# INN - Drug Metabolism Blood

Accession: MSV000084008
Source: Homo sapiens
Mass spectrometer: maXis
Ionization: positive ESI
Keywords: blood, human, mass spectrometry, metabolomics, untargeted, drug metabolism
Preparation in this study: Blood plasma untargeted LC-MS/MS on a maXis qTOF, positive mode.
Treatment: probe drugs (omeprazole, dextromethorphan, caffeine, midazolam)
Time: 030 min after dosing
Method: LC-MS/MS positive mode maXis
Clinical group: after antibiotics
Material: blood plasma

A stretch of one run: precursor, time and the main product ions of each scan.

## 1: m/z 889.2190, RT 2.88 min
masses: [885.807, 856.940, 848.517, 658.314, 657.629, 506.804, 452.239, 306.108, 199.073, 198.116]
heights: [100, 39, 35, 40, 33, 36, 38, 35, 60, 34]

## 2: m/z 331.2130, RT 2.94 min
masses: [331.213, 329.199, 301.116, 255.112, 242.101, 238.168, 229.100, 191.114, 183.092, 175.997]
heights: [100, 10, 13, 6, 3, 5, 4, 4, 6, 4]

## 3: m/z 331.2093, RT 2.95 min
masses: [331.209, 325.949, 307.215, 301.113, 297.976, 293.034, 283.108, 255.114, 171.022, 103.038]
heights: [100, 9, 7, 9, 7, 8, 19, 11, 7, 7]

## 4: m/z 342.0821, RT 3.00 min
masses: [342.085, 332.881, 326.072, 325.088, 324.065, 314.373, 296.054, 203.035, 200.096, 176.022]
heights: [100, 7, 10, 7, 49, 6, 6, 19, 7, 6]

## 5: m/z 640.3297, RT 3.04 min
masses: [602.032, 601.958, 550.302, 465.309, 464.304, 459.945, 431.296, 430.296, 356.903, 227.146]
heights: [36, 29, 40, 45, 100, 30, 42, 40, 39, 30]

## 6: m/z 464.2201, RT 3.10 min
masses: [464.219, 447.213, 413.299, 412.283, 390.816, 297.127, 288.159, 254.197, 225.103, 158.081]
heights: [100, 5, 6, 5, 5, 30, 9, 6, 9, 9]

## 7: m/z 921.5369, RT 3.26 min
masses: [919.095, 918.918, 914.939, 881.469, 876.324, 373.214, 159.091, 130.066, 129.103, 120.080]
heights: [36, 35, 37, 45, 41, 89, 100, 37, 42, 48]

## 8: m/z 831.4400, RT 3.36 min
masses: [343.211, 343.151, 328.223, 272.173, 245.131, 233.162, 217.132, 215.139, 187.146, 130.068]
heights: [100, 20, 31, 15, 16, 16, 24, 25, 60, 15]

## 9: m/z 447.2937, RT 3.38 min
masses: [447.294, 430.296, 428.327, 414.305, 394.263, 339.283, 252.818, 239.161, 219.100, 209.121]
heights: [100, 10, 14, 12, 11, 12, 10, 10, 9, 30]

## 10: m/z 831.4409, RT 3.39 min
masses: [831.451, 358.206, 344.207, 343.211, 272.173, 254.162, 217.130, 215.137, 187.147, 86.097]
heights: [39, 25, 27, 100, 22, 32, 15, 54, 60, 16]

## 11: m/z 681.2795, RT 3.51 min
masses: [649.259, 643.932, 620.263, 589.182, 430.173, 429.162, 389.225, 299.140, 285.134, 231.209]
heights: [28, 12, 15, 17, 16, 30, 13, 100, 12, 13]

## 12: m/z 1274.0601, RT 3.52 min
masses: [1274.043, 1261.777, 1259.602, 1257.754, 1253.919, 1253.512, 1234.844, 1155.371, 1145.039, 1075.423]
heights: [100, 40, 38, 49, 37, 87, 36, 40, 46, 53]

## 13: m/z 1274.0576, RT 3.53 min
masses: [1272.327, 1269.624, 1251.664, 1219.762, 1212.615, 1203.260, 1176.703, 964.454, 358.169, 204.087]
heights: [75, 53, 52, 59, 49, 63, 56, 48, 100, 87]

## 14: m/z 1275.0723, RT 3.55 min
masses: [1267.700, 1253.583, 1253.373, 1202.771, 1198.253, 1197.722, 1196.918, 1189.028, 1142.914, 244.099]
heights: [100, 95, 81, 81, 90, 97, 81, 86, 98, 92]

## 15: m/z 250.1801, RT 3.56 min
masses: [250.176, 232.081, 231.979, 190.849, 183.106, 168.934, 148.902]
heights: [100, 10, 9, 6, 12, 5, 7]

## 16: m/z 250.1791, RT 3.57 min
masses: [250.177, 246.065, 232.074, 232.042, 228.918, 206.035, 133.102, 132.986, 101.093, 93.065]
heights: [100, 12, 10, 10, 11, 10, 11, 10, 10, 11]

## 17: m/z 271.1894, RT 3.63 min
masses: [271.189, 255.154, 238.193, 233.154, 193.153, 175.138, 161.115, 121.100]
heights: [100, 12, 3, 4, 4, 3, 5, 6]

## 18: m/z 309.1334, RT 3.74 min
masses: [309.136, 307.189, 307.175, 264.128, 248.905, 201.910, 194.861, 175.032, 128.079]
heights: [100, 7, 5, 13, 12, 10, 10, 15, 8]

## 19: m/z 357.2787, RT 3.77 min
masses: [357.284, 355.264, 294.932, 275.183, 243.202, 236.172, 198.771, 195.147, 181.118, 168.870]
heights: [100, 15, 11, 17, 14, 13, 13, 11, 20, 11]

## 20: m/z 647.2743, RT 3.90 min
masses: [645.016, 644.010, 634.668, 591.062, 580.012, 576.832, 525.951, 464.974, 311.152, 203.178]
heights: [18, 100, 8, 8, 10, 8, 8, 9, 8, 8]

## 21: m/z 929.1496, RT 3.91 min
masses: [925.928, 903.479, 897.875, 890.462, 838.014, 644.017, 642.979, 309.137, 308.126, 86.095]
heights: [17, 14, 13, 13, 16, 40, 16, 47, 100, 13]

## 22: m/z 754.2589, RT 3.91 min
masses: [585.264, 584.262, 469.129, 468.125, 450.117, 317.107, 300.145, 299.140, 286.135, 227.123]
heights: [34, 100, 11, 20, 25, 10, 24, 99, 27, 10]

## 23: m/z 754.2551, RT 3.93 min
masses: [586.268, 585.269, 584.266, 468.127, 450.115, 317.098, 300.141, 299.142, 287.137, 286.130]
heights: [12, 46, 100, 21, 29, 16, 19, 97, 10, 21]

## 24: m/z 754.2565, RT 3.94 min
masses: [736.242, 585.260, 584.265, 468.129, 451.126, 450.116, 300.142, 299.140, 286.133, 227.120]
heights: [11, 22, 100, 10, 18, 26, 33, 91, 22, 8]

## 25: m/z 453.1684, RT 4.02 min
masses: [453.169, 398.730, 355.178, 311.270, 310.846, 278.938, 262.157, 159.126, 145.121, 86.094]
heights: [100, 9, 9, 10, 9, 11, 10, 19, 12, 12]

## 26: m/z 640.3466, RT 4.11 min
masses: [607.341, 605.338, 586.305, 563.325, 557.310, 556.303, 478.299, 337.273, 188.092, 107.981]
heights: [22, 21, 26, 22, 23, 100, 31, 83, 30, 24]

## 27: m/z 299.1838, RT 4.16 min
masses: [299.184, 283.166, 279.230, 253.179, 247.113, 238.101, 215.165, 168.070, 147.083, 83.049]
heights: [100, 13, 10, 10, 10, 12, 9, 9, 9, 9]

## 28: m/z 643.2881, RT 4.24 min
masses: [643.287, 641.270, 604.971, 570.134, 497.853, 481.248, 438.205, 409.095, 340.280, 339.289]
heights: [100, 24, 10, 10, 9, 11, 9, 12, 9, 13]

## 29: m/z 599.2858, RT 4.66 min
masses: [523.357, 523.112, 504.262, 420.219, 359.993, 341.311, 314.154, 313.157, 305.066, 133.085]
heights: [8, 9, 10, 11, 8, 19, 16, 100, 8, 10]

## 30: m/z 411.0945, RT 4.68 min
masses: [411.092, 409.276, 386.048, 361.163, 353.298, 315.184, 306.224, 162.133, 152.153, 87.878]
heights: [100, 10, 13, 9, 9, 8, 16, 11, 10, 12]

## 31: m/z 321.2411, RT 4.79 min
masses: [321.237, 319.226, 283.272, 280.194, 279.092, 279.027, 246.106, 239.209, 153.083, 76.962]
heights: [100, 20, 6, 5, 6, 6, 7, 9, 6, 6]

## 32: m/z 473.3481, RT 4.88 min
masses: [473.349, 471.344, 434.368, 423.260, 388.257, 359.227, 289.085, 211.025, 193.169, 141.043]
heights: [100, 21, 9, 9, 8, 10, 10, 11, 9, 9]

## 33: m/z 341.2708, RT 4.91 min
masses: [341.268, 339.351, 339.188, 312.140, 296.293, 283.137, 115.072, 97.101]
heights: [100, 4, 6, 10, 8, 6, 8, 6]

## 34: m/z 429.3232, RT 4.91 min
masses: [429.324, 312.300, 311.296, 309.796, 302.010, 279.108, 255.101, 234.926, 174.952, 129.050]
heights: [100, 21, 26, 12, 14, 13, 14, 14, 12, 18]

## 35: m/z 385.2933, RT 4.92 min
masses: [385.291, 382.335, 367.262, 357.240, 355.215, 323.261, 315.832, 241.115, 223.066, 153.130]
heights: [100, 8, 8, 22, 17, 8, 10, 10, 9, 7]

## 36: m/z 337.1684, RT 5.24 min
masses: [337.170, 335.148, 267.090, 253.081, 229.039, 225.046, 185.007, 184.989, 170.995, 153.005]
heights: [100, 14, 27, 16, 18, 14, 21, 14, 17, 14]

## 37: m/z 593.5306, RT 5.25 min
masses: [593.533, 591.424, 590.415, 576.524, 575.517, 557.390, 555.370, 551.295, 359.262, 279.236]
heights: [100, 4, 5, 22, 35, 5, 4, 6, 5, 14]

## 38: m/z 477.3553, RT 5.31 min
masses: [475.369, 454.510, 375.290, 353.000, 302.817, 265.222, 254.071, 181.082, 121.013, 120.987]
heights: [77, 75, 84, 89, 80, 91, 82, 73, 100, 82]

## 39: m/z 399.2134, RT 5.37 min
masses: [399.209, 378.993, 377.997, 377.106, 336.196, 312.767, 283.265, 191.107, 185.893, 163.075]
heights: [100, 10, 11, 13, 7, 8, 9, 12, 9, 7]

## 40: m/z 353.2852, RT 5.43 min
masses: [349.185, 336.332, 331.304, 313.299, 311.143, 243.265, 187.160, 147.084, 121.104, 77.002]
heights: [34, 48, 100, 49, 28, 31, 41, 41, 28, 84]

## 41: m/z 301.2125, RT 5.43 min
masses: [301.213, 299.150, 289.192, 276.259, 259.256, 258.250, 256.265, 180.186, 173.043, 158.012]
heights: [100, 3, 2, 4, 3, 16, 2, 2, 2, 2]

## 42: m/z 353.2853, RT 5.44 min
masses: [349.312, 332.317, 331.306, 319.305, 313.288, 247.206, 243.221, 177.164, 147.082, 111.119]
heights: [23, 15, 100, 20, 45, 20, 13, 19, 12, 19]

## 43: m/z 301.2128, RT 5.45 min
masses: [301.211, 299.177, 283.034, 258.253, 256.267, 248.877, 184.004, 173.125, 109.103, 99.106]
heights: [100, 10, 6, 21, 8, 9, 8, 6, 8, 6]

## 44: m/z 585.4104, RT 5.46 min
masses: [585.410, 583.392, 570.262, 508.135, 406.151, 362.236, 362.042, 361.234, 299.142, 80.970]
heights: [100, 15, 8, 7, 10, 36, 10, 92, 24, 10]

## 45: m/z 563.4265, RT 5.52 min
masses: [563.430, 561.518, 561.412, 341.259, 340.254, 339.252, 310.313, 299.307, 282.275, 247.174]
heights: [100, 3, 10, 3, 21, 71, 4, 5, 5, 5]

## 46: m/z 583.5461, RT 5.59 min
masses: [583.544, 581.315, 545.476, 544.295, 361.235, 337.100, 299.143, 275.240, 195.179, 181.126]
heights: [100, 14, 15, 21, 54, 15, 43, 13, 15, 14]

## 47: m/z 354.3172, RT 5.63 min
masses: [338.353, 332.304, 331.305, 314.288, 313.300, 131.088, 117.071, 113.078, 99.059, 77.003]
heights: [13, 32, 100, 21, 43, 18, 22, 26, 13, 18]

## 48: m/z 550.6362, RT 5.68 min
masses: [550.630, 533.445, 531.434, 451.293, 429.307, 298.349, 185.131, 161.078, 136.046, 80.945]
heights: [100, 7, 7, 7, 7, 7, 6, 6, 6, 11]

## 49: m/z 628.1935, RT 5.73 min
masses: [373.101, 372.109, 371.102, 356.072, 355.068, 331.103, 299.062, 267.000, 225.043, 223.065]
heights: [31, 32, 99, 26, 100, 43, 28, 23, 31, 25]

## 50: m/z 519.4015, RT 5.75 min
masses: [519.403, 517.390, 516.407, 503.407, 322.246, 321.242, 303.228, 240.166, 239.164, 237.146]
heights: [100, 39, 6, 7, 7, 11, 17, 10, 67, 19]

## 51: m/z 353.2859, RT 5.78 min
masses: [353.284, 351.184, 351.078, 331.306, 313.289, 309.164, 265.153, 230.145, 179.086, 109.025]
heights: [100, 7, 3, 10, 4, 3, 3, 3, 3, 3]

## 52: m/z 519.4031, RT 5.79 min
masses: [519.403, 517.382, 303.231, 240.167, 239.163]
heights: [95, 8, 24, 13, 100]

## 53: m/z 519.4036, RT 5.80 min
masses: [519.404, 517.380, 304.236, 303.231, 257.175, 240.169, 239.163, 237.146]
heights: [100, 3, 3, 24, 4, 13, 79, 5]

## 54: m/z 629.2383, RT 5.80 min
masses: [629.241, 627.478, 627.440, 417.974, 372.106, 355.076, 344.116, 343.103, 332.110, 331.104]
heights: [35, 12, 13, 9, 9, 15, 9, 29, 23, 100]

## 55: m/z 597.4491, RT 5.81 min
masses: [597.448, 595.427, 578.490, 577.477, 560.489, 559.474, 436.355, 405.376, 279.237, 171.101]
heights: [57, 41, 28, 58, 21, 100, 21, 20, 22, 24]

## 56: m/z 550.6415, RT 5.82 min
masses: [548.431, 548.390, 547.429, 501.989, 484.720, 437.042, 401.345, 337.167, 314.303, 99.077]
heights: [50, 31, 100, 32, 42, 35, 46, 55, 31, 32]

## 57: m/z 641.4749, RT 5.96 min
masses: [641.466, 639.454, 626.624, 362.243, 361.241, 319.191, 284.820, 252.874, 216.973, 117.941]
heights: [100, 22, 11, 14, 32, 11, 12, 11, 11, 10]

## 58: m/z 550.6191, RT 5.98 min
masses: [533.456, 511.291, 384.749, 345.124, 298.343, 296.262, 273.209, 157.125, 153.126, 98.917]
heights: [67, 70, 67, 67, 100, 80, 70, 70, 74, 72]

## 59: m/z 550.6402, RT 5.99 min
masses: [548.532, 533.508, 431.353, 428.688, 420.398, 405.374, 295.273, 268.830, 225.088, 185.134]
heights: [89, 80, 83, 74, 72, 74, 78, 72, 100, 91]

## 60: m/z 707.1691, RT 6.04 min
masses: [707.168, 447.120, 445.117, 430.094, 373.098, 371.089, 357.077, 356.084, 355.073, 299.067]
heights: [100, 3, 3, 4, 4, 3, 5, 4, 3, 3]

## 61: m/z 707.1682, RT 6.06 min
masses: [707.168, 596.248, 448.116, 431.085, 430.109, 373.103, 355.072, 301.057, 295.109, 223.065]
heights: [100, 3, 4, 5, 5, 8, 8, 5, 3, 6]

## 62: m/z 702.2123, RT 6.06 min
masses: [559.517, 445.127, 429.086, 371.101, 359.030, 356.079, 355.070, 342.773, 297.083, 223.065]
heights: [43, 66, 52, 100, 49, 57, 51, 43, 41, 46]

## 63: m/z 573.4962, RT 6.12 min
masses: [573.498, 571.454, 571.374, 541.479, 304.098, 279.232, 272.205, 190.901, 119.088, 80.944]
heights: [100, 10, 15, 15, 8, 13, 9, 9, 10, 8]

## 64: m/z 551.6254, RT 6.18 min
masses: [551.631, 548.603, 535.436, 531.458, 386.693, 342.766, 296.261, 282.278, 162.908, 96.922]
heights: [100, 13, 13, 18, 15, 17, 12, 14, 12, 18]

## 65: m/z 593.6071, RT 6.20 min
masses: [593.599, 591.452, 435.341, 356.815, 327.338, 310.309, 309.325, 266.088, 256.827, 251.913]
heights: [55, 33, 14, 15, 50, 100, 31, 12, 12, 12]

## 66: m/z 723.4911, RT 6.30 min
masses: [703.439, 687.445, 686.434, 685.435, 664.460, 663.451, 608.383, 607.389, 495.266]
heights: [5, 11, 27, 100, 13, 16, 4, 8, 9]

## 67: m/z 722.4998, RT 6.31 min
masses: [687.437, 686.443, 685.435, 665.475, 664.462, 663.457, 608.401, 607.385, 551.331, 495.265]
heights: [5, 23, 100, 5, 7, 26, 8, 16, 14, 6]

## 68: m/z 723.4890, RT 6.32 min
masses: [687.445, 686.437, 685.434, 664.458, 663.454, 607.391, 551.325]
heights: [4, 27, 100, 4, 16, 7, 11]

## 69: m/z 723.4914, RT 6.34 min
masses: [686.439, 685.436, 664.454, 663.453, 607.387, 552.336, 551.329, 495.262]
heights: [43, 100, 7, 14, 9, 6, 7, 4]

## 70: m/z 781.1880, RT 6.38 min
masses: [781.193, 663.460, 439.211, 402.454, 357.070, 355.071, 300.075, 224.062, 138.905, 116.112]
heights: [100, 10, 9, 6, 9, 14, 6, 11, 6, 7]

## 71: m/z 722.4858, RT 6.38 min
masses: [686.443, 685.436, 685.351, 664.449, 663.459, 609.395, 607.398, 551.330, 495.261, 439.201]
heights: [30, 100, 4, 5, 24, 4, 22, 9, 11, 7]

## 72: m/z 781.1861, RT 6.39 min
masses: [781.187, 445.122, 430.087, 429.091, 372.102, 371.102, 357.069, 356.066, 355.068, 300.064]
heights: [100, 5, 6, 5, 7, 9, 7, 5, 8, 5]

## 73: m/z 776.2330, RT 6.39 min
masses: [503.111, 445.120, 372.109, 371.099, 357.070, 356.073, 355.071, 341.024, 299.056, 281.052]
heights: [22, 53, 31, 100, 25, 34, 75, 20, 23, 26]

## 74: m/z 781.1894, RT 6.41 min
masses: [781.186, 504.117, 447.125, 373.097, 372.104, 371.102, 359.018, 357.061, 346.971, 223.066]
heights: [100, 4, 6, 6, 7, 19, 6, 4, 5, 5]

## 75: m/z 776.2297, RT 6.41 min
masses: [505.100, 373.102, 372.103, 371.100, 359.031, 355.071, 281.051, 225.040, 223.062, 147.066]
heights: [47, 46, 85, 100, 63, 83, 53, 50, 41, 40]

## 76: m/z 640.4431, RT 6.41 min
masses: [640.444, 637.024, 517.930, 398.726, 389.150, 334.049, 236.994, 190.899, 184.886, 123.010]
heights: [100, 11, 12, 10, 10, 11, 12, 13, 10, 12]

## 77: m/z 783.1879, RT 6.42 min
masses: [783.184, 781.183, 723.054, 603.056, 457.170, 371.112, 342.771, 286.821, 239.094, 123.088]
heights: [65, 100, 6, 7, 7, 9, 9, 7, 7, 7]

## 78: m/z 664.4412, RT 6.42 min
masses: [608.400, 607.390, 552.336, 551.325, 496.266, 495.267, 439.202, 417.287, 383.144, 327.077]
heights: [35, 88, 36, 74, 21, 100, 35, 12, 23, 23]

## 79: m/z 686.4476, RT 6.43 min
masses: [686.437, 559.533, 547.384, 493.317, 418.831, 400.726, 353.070, 283.849, 216.920, 148.983]
heights: [100, 4, 3, 3, 3, 2, 3, 3, 3, 3]

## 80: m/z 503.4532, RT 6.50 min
masses: [503.453, 501.337, 458.036, 378.746, 360.962, 347.156, 277.798, 190.903, 121.016, 80.945]
heights: [100, 15, 9, 10, 10, 13, 13, 9, 12, 11]

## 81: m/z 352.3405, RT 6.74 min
masses: [352.344, 331.320, 330.327, 329.324, 147.122, 124.045, 113.075, 93.081, 78.044, 75.026]
heights: [100, 11, 32, 91, 24, 10, 11, 12, 11, 15]

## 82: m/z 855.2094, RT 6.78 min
masses: [855.205, 447.122, 446.129, 430.092, 372.102, 371.102, 357.073, 356.078, 355.072, 341.008]
heights: [100, 14, 10, 9, 21, 22, 23, 11, 16, 11]

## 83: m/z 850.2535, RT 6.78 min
masses: [446.135, 445.122, 372.094, 371.097, 356.073, 355.070, 297.084, 281.054, 267.002, 223.066]
heights: [27, 18, 43, 54, 16, 100, 30, 16, 22, 50]

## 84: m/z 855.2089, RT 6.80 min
masses: [855.207, 447.114, 446.128, 429.086, 373.086, 372.103, 371.101, 356.074, 297.082, 208.896]
heights: [100, 9, 14, 8, 10, 25, 14, 9, 10, 8]

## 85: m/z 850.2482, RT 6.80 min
masses: [446.122, 445.118, 429.090, 372.096, 371.103, 359.032, 355.069, 299.057, 281.054, 223.063]
heights: [25, 37, 24, 17, 59, 21, 100, 18, 28, 21]

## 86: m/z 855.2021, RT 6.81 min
masses: [855.204, 447.119, 374.099, 373.108, 371.104, 357.062, 356.070, 355.072, 300.063, 299.067]
heights: [100, 13, 7, 19, 22, 10, 10, 16, 9, 7]

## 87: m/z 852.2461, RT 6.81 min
masses: [446.117, 445.116, 429.086, 373.102, 372.115, 371.099, 356.071, 355.068, 299.059, 223.061]
heights: [37, 49, 91, 30, 32, 48, 32, 100, 32, 61]

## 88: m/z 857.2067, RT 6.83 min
masses: [857.208, 855.209, 713.460, 631.952, 468.814, 415.019, 336.937, 285.055, 273.133, 187.988]
heights: [53, 100, 13, 11, 13, 13, 12, 14, 12, 13]

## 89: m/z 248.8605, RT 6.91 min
masses: [247.249, 213.009, 206.144, 189.115, 148.090, 135.083, 124.086, 105.910, 82.942, 80.947]
heights: [8, 12, 11, 7, 5, 8, 100, 8, 8, 16]

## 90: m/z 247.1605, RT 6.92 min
masses: [235.901, 206.147, 162.965, 125.088, 124.086, 90.976, 80.945]
heights: [6, 9, 6, 8, 100, 5, 12]

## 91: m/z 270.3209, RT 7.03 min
masses: [233.961, 213.984, 208.892, 202.998, 185.015, 184.982, 174.999, 155.091, 154.865, 80.949]
heights: [92, 46, 70, 60, 100, 72, 58, 62, 68, 60]

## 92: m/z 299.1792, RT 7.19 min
masses: [299.183, 297.304, 282.281, 253.185, 252.881, 184.889, 132.986, 90.976, 82.946, 80.948]
heights: [100, 3, 3, 3, 3, 7, 3, 11, 3, 7]

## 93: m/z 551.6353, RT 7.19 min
masses: [551.632, 434.954, 433.276, 310.828, 300.897, 298.353, 247.904, 175.036, 82.946, 80.947]
heights: [100, 6, 7, 6, 7, 8, 6, 9, 8, 8]

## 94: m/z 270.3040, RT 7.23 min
masses: [254.139, 189.213, 186.227, 165.015, 139.992, 135.002, 132.991]
heights: [48, 65, 96, 100, 52, 72, 70]

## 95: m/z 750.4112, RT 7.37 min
masses: [711.390, 710.388, 709.376, 612.815, 514.746, 488.872, 333.028, 294.940, 216.921, 80.948]
heights: [53, 32, 100, 12, 12, 15, 14, 15, 13, 12]

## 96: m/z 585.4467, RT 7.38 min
masses: [347.842, 320.859, 281.132, 271.151, 216.922, 210.966, 206.901, 176.074, 159.970, 118.972]
heights: [78, 98, 69, 78, 67, 71, 91, 78, 100, 71]

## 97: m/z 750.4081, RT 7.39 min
masses: [713.371, 712.377, 711.378, 710.385, 709.376, 695.345, 653.310, 418.727, 226.960, 216.922]
heights: [14, 18, 79, 79, 100, 16, 13, 13, 19, 39]

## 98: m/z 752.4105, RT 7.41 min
masses: [711.378, 710.394, 709.379, 695.343, 694.350, 693.348, 655.311, 425.844, 344.877, 177.128]
heights: [40, 30, 100, 11, 21, 53, 10, 12, 15, 11]

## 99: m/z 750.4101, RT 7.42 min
masses: [712.379, 711.383, 710.388, 709.378, 696.351, 693.344, 216.924, 212.100, 158.964, 140.064]
heights: [40, 41, 63, 100, 15, 28, 31, 14, 18, 14]

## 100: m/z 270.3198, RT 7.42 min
masses: [270.316, 240.159, 230.146, 230.000, 229.127, 213.110, 186.226, 132.987]
heights: [100, 8, 5, 11, 8, 6, 6, 8]
